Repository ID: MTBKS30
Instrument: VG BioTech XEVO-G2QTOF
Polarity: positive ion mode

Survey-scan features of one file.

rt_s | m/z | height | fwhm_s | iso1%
157 | 154.989 | 1.7e2 | 1 | -
158 | 517.139 | 4.3e2 | 5 | -
158 | 153.092 | 1.4e2 | 11 | -
158 | 171.100 | 1.3e2 | 2 | -
158 | 333.097 | 1.4e2 | 2 | -
158 | 308.091 | 2.7e2 | 7 | -
158 | 130.048 | 1.7e2 | 5 | -
158 | 379.066 | 1.6e2 | 7 | -
160 | 157.050 | 3.9e2 | 8 | -
160 | 193.067 | 3.3e2 | 7 | -
160 | 395.066 | 3.0e2 | 7 | -
160 | 136.061 | 2.7e2 | 7 | -
160 | 760.101 | 2.4e2 | 6 | 54
160 | 733.156 | 1.3e2 | 8 | -
160 | 764.137 | 1.3e2 | 7 | -
161 | 135.044 | 4.8e2 | 3 | -
161 | 335.075 | 4.7e2 | 8 | -
161 | 182.051 | 3.8e2 | 10 | -
161 | 139.039 | 2.4e2 | 8 | -
161 | 395.051 | 2.3e2 | 11 | -
161 | 869.218 | 1.3e2 | 4 | -
163 | 1471.304 | 4.3e2 | 4 | -
163 | 229.154 | 2.5e2 | 9 | -
163 | 518.142 | 2.0e2 | 5 | -
163 | 728.673 | 1.6e2 | 5 | -
164 | 516.115 | 1.6e2 | 6 | -
165 | 747.153 | 3.3e2 | 8 | -
165 | 601.082 | 2.8e2 | 8 | -
165 | 130.050 | 1.8e2 | 8 | -
165 | 290.017 | 1.6e2 | 6 | -
165 | 129.053 | 1.3e2 | 9 | -
165 | 289.111 | 3.4e2 | 5 | -
165 | 691.207 | 2.9e2 | 7 | -
165 | 498.014 | 2.5e2 | 4 | 42
165 | 497.997 | 1.8e2 | 6 | -
166 | 408.018 | 2.9e2 | 7 | -
168 | 449.044 | 2.5e2 | 4 | -
168 | 128.948 | 2.2e2 | 7 | -
168 | 89.505 | 1.6e2 | 6 | -
168 | 374.079 | 1.3e2 | 9 | -
169 | 425.068 | 2.4e2 | 3 | -
169 | 112.018 | 1.6e2 | 5 | -
169 | 190.958 | 1.3e2 | 13 | -
169 | 169.979 | 2.6e2 | 5 | -
169 | 209.092 | 2.5e2 | 2 | -
169 | 162.030 | 1.6e2 | 9 | -
170 | 202.952 | 3.3e2 | 10 | -
170 | 307.078 | 2.5e2 | 6 | -
170 | 159.092 | 2.0e2 | 3 | -
170 | 281.104 | 1.9e2 | 3 | -
170 | 171.993 | 1.8e2 | 6 | -
170 | 143.039 | 1.7e2 | 7 | -
170 | 710.200 | 1.3e2 | 9 | -
170 | 181.045 | 2.4e2 | 4 | -
171 | 141.957 | 3.5e2 | 10 | -
171 | 152.103 | 1.3e2 | 4 | -
171 | 137.060 | 2.8e2 | 4 | -
171 | 691.170 | 1.7e2 | 7 | -
171 | 148.058 | 1.3e2 | 3 | -
172 | 179.033 | 4.3e2 | 3 | -
172 | 154.989 | 2.2e2 | 9 | -
172 | 158.079 | 2.0e2 | 3 | -
172 | 199.985 | 1.3e2 | 3 | -
172 | 112.018 | 2.0e2 | 3 | -
172 | 691.192 | 1.3e2 | 7 | -
172 | 381.077 | 1.3e2 | 4 | -
173 | 611.157 | 2.0e2 | 6 | -
174 | 445.140 | 1.7e2 | 5 | -
174 | 333.046 | 1.5e2 | 4 | -
174 | 128.948 | 2.5e2 | 4 | -
174 | 307.081 | 2.4e2 | 5 | -
174 | 169.979 | 2.4e2 | 7 | -
177 | 811.172 | 2.8e2 | 5 | -
177 | 414.072 | 1.9e2 | 4 | -
177 | 709.198 | 3.1e2 | 5 | -
177 | 169.975 | 2.8e2 | 8 | -
178 | 811.162 | 3.2e2 | 4 | -
178 | 111.020 | 3.3e2 | 12 | -
178 | 776.239 | 1.8e2 | 2 | -
178 | 182.979 | 1.8e2 | 2 | -
179 | 186.956 | 2.9e2 | 20 | -
179 | 465.094 | 1.9e2 | 2 | -
179 | 120.080 | 1.5e2 | 4 | -
179 | 130.969 | 2.0e2 | 4 | -
179 | 190.086 | 1.9e2 | 11 | -
180 | 171.993 | 3.9e2 | 3 | -
180 | 128.951 | 3.5e2 | 7 | -
180 | 169.981 | 2.1e2 | 8 | -
180 | 263.138 | 2.0e2 | 4 | -
180 | 153.093 | 2.0e2 | 4 | -
180 | 172.075 | 1.8e2 | 4 | -
180 | 775.207 | 1.7e2 | 2 | -
180 | 128.948 | 2.7e2 | 6 | -
180 | 154.992 | 1.8e2 | 6 | -
181 | 139.040 | 2.1e2 | 3 | -
181 | 339.054 | 1.8e2 | 3 | -
181 | 138.054 | 2.1e2 | 3 | -
182 | 319.160 | 2.8e2 | 3 | -
182 | 795.177 | 3.5e2 | 4 | 49
182 | 130.159 | 3.0e2 | 5 | -
182 | 325.044 | 2.1e2 | 5 | -
182 | 433.175 | 1.6e2 | 4 | -
182 | 405.125 | 1.4e2 | 8 | -
182 | 810.138 | 1.3e2 | 6 | -
183 | 98.985 | 1.5e2 | 5 | -
183 | 127.076 | 1.4e2 | 11 | -
183 | 287.051 | 2.3e2 | 4 | -
183 | 171.993 | 1.7e2 | 5 | -
183 | 309.074 | 1.6e2 | 6 | -
185 | 165.049 | 3.2e2 | 6 | -
185 | 130.048 | 1.5e2 | 5 | -
186 | 354.100 | 2.3e2 | 8 | -
186 | 454.019 | 2.3e2 | 5 | -
186 | 400.160 | 1.8e2 | 5 | -
187 | 295.132 | 3.0e2 | 4 | -
187 | 141.958 | 2.3e2 | 11 | -
187 | 419.139 | 2.2e2 | 4 | -
188 | 113.060 | 1.6e2 | 5 | -
189 | 345.142 | 1.7e2 | 4 | -
189 | 595.182 | 3.1e2 | 7 | -
189 | 380.019 | 2.1e2 | 3 | -
189 | 761.217 | 1.8e2 | 3 | -
189 | 154.988 | 1.5e2 | 5 | -
189 | 398.086 | 1.3e2 | 4 | -
189 | 366.061 | 1.2e2 | 4 | -
190 | 130.047 | 1.5e2 | 6 | -
190 | 919.260 | 1.5e2 | 4 | -
192 | 307.074 | 1.6e2 | 4 | -
192 | 183.101 | 1.5e2 | 6 | -
193 | 127.074 | 2.8e2 | 13 | -
193 | 288.016 | 1.6e2 | 7 | -
194 | 145.027 | 3.7e2 | 5 | -
194 | 127.077 | 2.7e2 | 8 | -
194 | 169.979 | 2.5e2 | 6 | -
194 | 148.062 | 2.4e2 | 4 | -
194 | 512.031 | 2.3e2 | 5 | -
194 | 113.963 | 2.1e2 | 3 | -
194 | 370.109 | 1.9e2 | 3 | -
194 | 468.033 | 1.7e2 | 4 | -
194 | 186.056 | 1.6e2 | 2 | -
194 | 319.127 | 1.5e2 | 8 | -
194 | 463.049 | 1.4e2 | 4 | -
195 | 368.101 | 4.2e2 | 4 | -
195 | 202.950 | 2.4e2 | 9 | -
195 | 184.983 | 1.7e2 | 8 | -
195 | 167.104 | 1.5e2 | 7 | -
195 | 102.010 | 1.3e2 | 7 | -
196 | 448.215 | 2.9e2 | 2 | 25
196 | 709.207 | 1.5e2 | 1 | -
197 | 456.077 | 2.3e2 | 1 | -
197 | 295.106 | 2.2e2 | 4 | -
197 | 128.946 | 2.1e2 | 2 | -
197 | 143.038 | 1.6e2 | 3 | -
197 | 314.068 | 1.4e2 | 2 | -
198 | 436.185 | 3.1e2 | 3 | -
198 | 355.100 | 2.6e2 | 10 | -
198 | 141.957 | 1.9e2 | 2 | -
198 | 410.033 | 1.5e2 | 2 | -
198 | 102.011 | 1.4e2 | 3 | -
198 | 374.144 | 4.1e2 | 1 | -
198 | 457.100 | 2.8e2 | 3 | -
198 | 517.130 | 2.1e2 | 2 | -
199 | 165.055 | 3.1e2 | 3 | -
199 | 147.044 | 4.2e2 | 5 | -
199 | 130.007 | 2.9e2 | 5 | -
199 | 199.988 | 1.6e2 | 5 | -
199 | 374.151 | 4.0e2 | 1 | -
199 | 159.964 | 1.6e2 | 4 | -
200 | 397.078 | 1.3e2 | 4 | -
200 | 110.019 | 3.9e2 | 10 | -
200 | 113.963 | 1.9e2 | 6 | -
200 | 308.092 | 1.9e2 | 4 | -
200 | 225.076 | 3.2e2 | 3 | -
200 | 391.082 | 1.9e2 | 3 | -
200 | 167.107 | 1.6e2 | 8 | -
202 | 197.119 | 1.6e2 | 5 | -
202 | 377.138 | 2.8e2 | 2 | -
202 | 194.059 | 1.9e2 | 5 | -
202 | 196.072 | 1.9e2 | 4 | -
203 | 202.953 | 2.0e2 | 5 | -
203 | 141.960 | 1.9e2 | 7 | -
203 | 263.138 | 1.9e2 | 6 | -
203 | 427.174 | 1.9e2 | 2 | -
203 | 153.127 | 1.4e2 | 2 | -
203 | 449.041 | 1.4e2 | 2 | -
204 | 182.983 | 2.1e2 | 5 | -
204 | 167.110 | 1.7e2 | 2 | -
204 | 171.099 | 1.4e2 | 2 | -
204 | 193.072 | 1.3e2 | 5 | -
204 | 171.103 | 2.1e2 | 3 | -
204 | 393.063 | 1.8e2 | 1 | -
204 | 199.985 | 1.6e2 | 2 | -
204 | 308.085 | 1.4e2 | 3 | -
204 | 130.048 | 1.3e2 | 6 | -
205 | 128.950 | 3.9e2 | 8 | -
205 | 130.009 | 2.6e2 | 2 | -
205 | 188.958 | 1.4e2 | 7 | -
205 | 182.965 | 1.3e2 | 2 | -
205 | 181.049 | 2.8e2 | 3 | -
205 | 199.988 | 2.1e2 | 5 | -
